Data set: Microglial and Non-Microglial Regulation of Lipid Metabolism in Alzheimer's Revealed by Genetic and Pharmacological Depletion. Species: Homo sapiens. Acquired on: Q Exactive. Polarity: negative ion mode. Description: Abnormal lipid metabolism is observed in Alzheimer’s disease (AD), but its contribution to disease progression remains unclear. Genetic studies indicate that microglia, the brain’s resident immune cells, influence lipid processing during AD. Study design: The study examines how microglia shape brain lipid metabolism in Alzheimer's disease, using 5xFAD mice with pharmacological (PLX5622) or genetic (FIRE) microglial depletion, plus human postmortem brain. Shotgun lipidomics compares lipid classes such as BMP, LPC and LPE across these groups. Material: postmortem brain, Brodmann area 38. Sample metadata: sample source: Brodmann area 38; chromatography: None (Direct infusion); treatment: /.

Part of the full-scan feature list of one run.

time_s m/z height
63 572.303 7.2e5
63 712.982 3.8e5
63 747.974 3.2e5
63 792.548 2.7e5
63 761.989 2.5e5
63 837.576 2.4e5
63 714.493 2.3e5
63 803.556 2.2e5
63 710.966 1.9e5
63 674.398 1.9e5
63 722.464 1.8e5
63 780.523 1.5e5
63 710.463 1.4e5
63 842.511 1.4e5
63 785.510 1.3e5
63 823.560 1.3e5
63 722.508 1.2e5
63 796.507 1.2e5
63 734.966 1.2e5
63 678.398 1.2e5
63 946.484 1.1e5
63 787.561 1.1e5
63 607.380 9.8e4
63 646.366 9.6e4
63 556.299 9.3e4
63 751.521 8.6e4
63 771.388 8.5e4
63 754.423 7.9e4
64 711.974 2.3e5
64 741.483 1.3e5
64 826.510 1.1e5
64 748.494 1.1e5
64 701.525 9.3e4
64 915.579 9.2e4
64 992.915 8.5e4
64 935.660 8.4e4
64 574.309 8.1e4
64 869.547 1.2e5
64 915.492 9.9e4
64 919.537 9.0e4
64 970.931 8.2e4
64 700.981 8.0e4
65 859.523 1.8e5
65 715.468 1.7e5
65 752.506 1.2e5
65 606.875 1.1e5
65 698.464 9.9e4
65 625.939 9.1e4
65 889.554 8.4e4
65 877.620 2.0e5
65 810.559 1.5e5
65 678.398 1.5e5
65 636.346 1.4e5
65 603.507 1.4e5
65 770.499 1.2e5
65 674.479 1.1e5
65 773.546 9.4e4
65 776.516 9.3e4
65 634.331 8.9e4
65 995.472 8.0e4
66 822.556 1.7e5
70 743.536 9.8e4
70 665.434 9.2e4
70 889.555 8.8e4
70 974.779 2.0e5
70 786.559 1.8e5
70 834.480 1.7e5
70 716.518 1.3e5
70 781.528 1.3e5
70 860.630 1.2e5
70 871.546 1.2e5
70 776.503 1.2e5
70 797.542 1.1e5
70 788.574 1.0e5
70 915.580 8.9e4
70 560.330 8.3e4
70 768.950 8.2e4
70 766.510 8.1e4
71 764.517 2.3e5
71 850.549 2.3e5
71 618.372 2.0e5
71 902.596 1.8e5
71 871.526 1.7e5
71 868.521 1.6e5
71 934.656 1.5e5
71 740.506 1.4e5
71 678.458 1.2e5
71 847.525 1.2e5
71 870.615 1.0e5
71 881.493 9.6e4
71 754.568 9.3e4
71 629.541 8.5e4
71 738.954 8.3e4
71 862.646 1.3e5
71 901.538 1.1e5
71 912.479 1.1e5
71 808.563 1.0e5
71 556.312 9.9e4
71 842.511 9.7e4
71 616.357 9.0e4
71 552.268 8.6e4
71 736.435 8.3e4
73 885.496 8.9e4
73 834.564 2.2e5
73 659.544 1.6e5
73 592.357 1.2e5
73 964.493 8.0e4
73 581.366 7.9e4
74 734.966 1.2e5
74 769.528 1.1e5
74 824.655 1.0e5
74 595.883 9.5e4
74 843.511 9.3e4
74 550.515 8.4e4
74 930.526 7.9e4
74 811.562 1.1e5
74 788.574 1.0e5
74 752.475 8.7e4
74 709.937 8.4e4
74 592.562 8.4e4
74 918.491 8.1e4
74 706.387 8.0e4
75 826.555 7.9e4
77 860.584 8.1e4
79 678.459 1.2e5
79 596.466 1.1e5
79 556.312 8.4e4
79 588.488 8.3e4
80 875.604 9.7e4
80 885.587 8.6e4
80 688.376 8.3e4
81 699.974 9.0e4
82 834.563 1.2e5
82 922.647 8.7e4
82 859.521 2.3e5
82 817.496 1.0e5
82 826.510 9.8e4
82 885.495 8.0e4
83 722.464 1.5e5
83 882.504 1.3e5
83 659.941 1.1e5
83 795.529 1.1e5
83 605.868 1.0e5
83 674.479 1.0e5
83 870.614 1.0e5
83 718.460 9.0e4
83 844.541 8.5e4
83 745.552 8.2e4
83 951.527 8.0e4
83 635.370 8.0e4
83 808.563 7.9e4
83 806.540 1.2e5
83 660.949 8.4e4
83 620.351 7.9e4
84 595.381 1.0e5
84 876.929 8.5e4
85 678.459 1.1e5
86 849.504 8.1e4
87 810.558 1.3e5
87 792.548 2.5e5
89 896.484 1.0e5
89 752.507 9.8e4
89 699.974 9.7e4
89 593.868 9.1e4
89 752.474 8.3e4
89 715.500 9.4e4
91 753.483 8.2e4
92 826.671 1.0e5
92 889.555 9.7e4
92 786.559 1.8e5
92 701.486 1.3e5
92 706.387 1.1e5
92 932.503 1.0e5
93 970.931 8.1e4
94 882.504 1.3e5
95 841.571 3.0e5
95 573.307 2.2e5
95 798.530 2.0e5
95 599.495 1.5e5
95 787.561 1.2e5
95 722.508 1.2e5
95 592.562 1.2e5
95 723.490 1.1e5
95 658.377 1.1e5
95 752.554 1.1e5
95 826.550 1.0e5
95 698.966 9.1e4
95 915.580 9.1e4
95 626.946 8.6e4
95 647.612 8.6e4
95 761.989 2.3e5
95 594.374 2.1e5
95 801.540 1.9e5
95 634.367 1.8e5
95 593.366 1.6e5
95 868.519 1.5e5
95 699.473 1.3e5
95 834.563 1.3e5
95 728.505 1.3e5
95 742.933 1.2e5
95 728.554 1.2e5
95 863.650 1.1e5
95 811.562 1.0e5
95 792.930 1.0e5
95 776.517 9.2e4
95 823.561 9.2e4
95 856.562 9.0e4
95 855.494 8.6e4
98 620.915 1.6e5
98 903.599 8.4e4
98 740.005 3.0e5
98 859.522 2.5e5
98 761.487 2.3e5
98 602.314 1.7e5
98 684.535 1.6e5
98 710.966 1.5e5
98 868.592 1.4e5
98 870.615 1.2e5
98 847.525 1.2e5
98 556.312 1.1e5
98 838.586 1.1e5
98 681.468 9.8e4
98 620.351 9.8e4
98 879.493 9.3e4
98 871.546 9.3e4
98 788.499 9.2e4
98 696.367 9.1e4
98 834.942 8.7e4
98 857.461 8.6e4
98 831.531 8.5e4
98 751.521 8.4e4
98 828.569 8.2e4
98 759.973 7.9e4
99 792.548 2.5e5
99 820.543 1.8e5
99 720.512 1.7e5
99 842.512 1.3e5
99 658.377 1.0e5
99 788.574 9.4e4
99 574.310 9.2e4
99 754.569 9.2e4
99 709.365 9.0e4
99 773.547 8.6e4
99 808.564 8.5e4
99 567.530 7.9e4
99 624.948 7.9e4
99 776.554 3.7e5
99 747.472 3.2e5
99 850.548 2.1e5
99 810.558 1.8e5
99 770.499 1.1e5
99 901.518 8.8e4
99 602.341 8.6e4
99 870.506 8.6e4
99 779.536 7.9e4
99 847.637 7.9e4
100 806.541 1.0e5
100 564.274 9.2e4
100 658.403 8.8e4
101 684.581 9.7e4
101 593.868 8.2e4
102 826.671 1.0e5
103 771.530 1.3e5
103 770.946 7.9e4
103 711.974 2.4e5
103 699.490 1.7e5
103 900.511 1.4e5
103 734.465 1.2e5
103 726.940 1.1e5
103 594.875 1.1e5
103 678.458 1.1e5
103 726.365 9.9e4
103 788.574 9.7e4
103 826.549 9.0e4
103 709.937 8.5e4
103 852.495 8.1e4
103 870.615 7.9e4
103 876.929 7.9e4
104 868.521 1.4e5
104 596.466 1.2e5
104 862.604 1.1e5
104 550.515 9.4e4
104 811.561 1.2e5
107 842.511 8.8e4
108 868.524 1.2e5
108 701.487 9.9e4
108 788.574 8.9e4
108 678.458 8.4e4
108 779.536 7.9e4
109 854.547 8.7e4
109 606.875 8.9e4
110 788.574 1.2e5
110 788.499 1.2e5
110 773.546 1.0e5
110 751.521 1.0e5
110 872.528 9.3e4
110 688.376 8.6e4
110 896.484 8.4e4
111 741.483 8.5e4
111 722.508 1.0e5
112 577.436 1.4e5
113 678.398 1.3e5
113 778.531 1.1e5
113 743.536 9.2e4
113 660.949 8.7e4
113 770.564 8.5e4
113 792.548 2.1e5
113 793.495 1.1e5
113 881.493 9.9e4
113 864.495 9.8e4
113 593.868 9.4e4
113 732.475 9.0e4
113 626.945 7.9e4
114 560.330 9.0e4
114 842.511 8.5e4
114 699.973 8.1e4
114 900.513 1.4e5
114 710.966 9.4e4
114 855.495 8.3e4
115 826.553 1.2e5
115 788.572 8.3e4
116 834.480 1.5e5
116 751.521 8.9e4
116 709.937 8.3e4
116 810.938 8.1e4
116 629.369 1.0e5
116 820.528 8.5e4
116 658.403 8.0e4
118 869.528 8.9e4
119 828.568 1.3e5
119 690.939 9.0e4
119 678.458 8.8e4
119 806.541 1.2e5
119 847.525 1.1e5
119 876.929 9.9e4
119 570.336 9.7e4
120 741.483 9.8e4
121 932.503 9.4e4
122 852.529 9.0e4
122 786.559 1.6e5
122 678.459 1.2e5
122 556.299 9.7e4
122 810.938 8.3e4
123 792.547 2.3e5
123 892.636 1.7e5
123 766.509 1.1e5
123 750.476 9.8e4
124 699.974 9.6e4
124 626.946 9.3e4
124 754.568 8.4e4
124 915.579 8.4e4
124 968.935 8.4e4
126 788.574 8.4e4
126 588.488 8.1e4
126 605.868 1.1e5
126 844.599 9.9e4
126 726.365 8.4e4
126 855.495 8.0e4
127 859.519 2.2e5
127 821.546 1.1e5
127 788.573 1.1e5
127 875.604 8.5e4
129 620.351 9.1e4
131 868.592 1.1e5
131 788.574 9.5e4
131 560.330 8.1e4
134 786.559 1.4e5
134 766.509 9.6e4
134 915.580 8.4e4
134 748.494 7.9e4
136 616.357 1.1e5
136 743.536 1.1e5
136 700.478 8.2e4
136 808.563 1.2e5
136 692.937 1.1e5
136 872.528 1.1e5
136 838.586 9.5e4
136 751.521 8.3e4
136 658.403 8.2e4
136 776.517 8.1e4
137 580.958 1.0e5
137 834.488 9.4e4
137 846.542 8.4e4
138 882.504 1.4e5
138 826.550 9.4e4
139 870.615 1.1e5
139 678.458 9.0e4
139 626.946 8.3e4
139 745.551 8.3e4
139 629.369 8.0e4
140 786.560 1.7e5
140 934.934 9.8e4
140 828.569 8.0e4
143 592.943 1.8e5
143 868.522 1.4e5
143 795.529 1.2e5
143 678.398 1.2e5
143 770.499 1.0e5
143 826.550 1.0e5
143 678.458 9.9e4
